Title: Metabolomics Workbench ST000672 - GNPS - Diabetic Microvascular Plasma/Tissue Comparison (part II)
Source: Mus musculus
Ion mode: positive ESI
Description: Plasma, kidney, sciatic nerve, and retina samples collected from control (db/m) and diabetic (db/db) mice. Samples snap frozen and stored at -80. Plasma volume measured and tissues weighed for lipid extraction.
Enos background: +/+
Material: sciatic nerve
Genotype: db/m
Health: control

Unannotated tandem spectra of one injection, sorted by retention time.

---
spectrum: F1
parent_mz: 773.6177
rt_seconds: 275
mass: [184.073,337.276,338.283,339.283,383.223,383.324,612.188,655.393,711.470,713.430,755.559,771.132,771.199,773.614]
RelativeIntensity: [24.2,0.6,0.9,0.8,0.8,0.6,1.0,1.0,1.1,1.8,2.2,2.4,0.8,100.0]

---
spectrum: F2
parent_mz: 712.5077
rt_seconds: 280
mass: [88.112,321.197,365.224,597.477,650.802,652.370,654.475,712.501]
RelativeIntensity: [13.6,19.5,67.0,26.6,18.5,37.0,9.3,100.0]

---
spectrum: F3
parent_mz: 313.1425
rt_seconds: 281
mass: [91.056,149.023,183.113,205.085,212.137]
RelativeIntensity: [27.3,100.0,16.2,24.5,2.5]

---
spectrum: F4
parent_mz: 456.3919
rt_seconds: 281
mass: [102.130,193.201,341.303,358.946,368.295,396.300,414.269,415.275,439.380,456.395]
RelativeIntensity: [1.2,3.3,3.2,4.4,13.2,2.3,4.8,23.3,16.6,100.0]

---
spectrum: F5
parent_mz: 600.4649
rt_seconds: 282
mass: [133.087,177.115,210.108,371.226,415.246,415.271,506.450,506.478,583.429,600.461]
RelativeIntensity: [5.9,11.3,0.8,2.1,15.1,7.1,4.9,5.5,7.8,100.0]

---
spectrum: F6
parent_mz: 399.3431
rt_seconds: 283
mass: [59.063,88.110,101.098,123.136,199.075,237.006,256.970,299.156,299.167,338.975,353.355,399.337]
RelativeIntensity: [2.6,7.9,6.8,3.7,41.5,5.2,8.1,8.7,17.4,53.2,3.2,100.0]

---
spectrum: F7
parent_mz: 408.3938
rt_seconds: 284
mass: [57.073,71.088,113.135,121.032,149.023,167.033,261.150,279.157,391.283,408.390]
RelativeIntensity: [1.0,3.4,1.6,1.6,100.0,15.2,4.6,9.3,65.1,10.5]

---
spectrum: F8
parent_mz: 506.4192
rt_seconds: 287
mass: [88.113,123.116,124.120,366.335,367.337,432.386,433.385,506.423]
RelativeIntensity: [77.8,12.0,5.0,10.0,14.9,14.5,59.4,100.0]

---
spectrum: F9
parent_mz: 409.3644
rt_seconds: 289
mass: [57.070,71.089,113.135,114.142,121.028,149.023,150.027,167.033,168.038,262.158,279.163,280.159,308.195,335.300,367.201,391.033,391.276,392.259,392.290,392.364,392.375,409.365]
RelativeIntensity: [1.6,5.3,1.6,2.2,1.7,100.0,45.3,8.4,8.7,4.9,8.9,9.0,3.9,4.8,1.4,1.5,3.0,1.9,58.3,5.6,4.5,22.7]

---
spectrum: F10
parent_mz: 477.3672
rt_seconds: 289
mass: [59.062,86.098,87.099,477.360]
RelativeIntensity: [57.2,2.3,4.7,100.0]

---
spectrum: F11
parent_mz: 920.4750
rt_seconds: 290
mass: [503.182,505.207,833.439]
RelativeIntensity: [3.0,100.0,25.8]

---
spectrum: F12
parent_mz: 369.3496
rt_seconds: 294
mass: [59.067,119.085,127.087,240.116,268.125,309.048,310.178,324.325,324.340,327.187,369.350]
RelativeIntensity: [13.0,14.8,3.8,5.3,11.1,6.0,6.0,18.3,18.3,24.5,100.0]
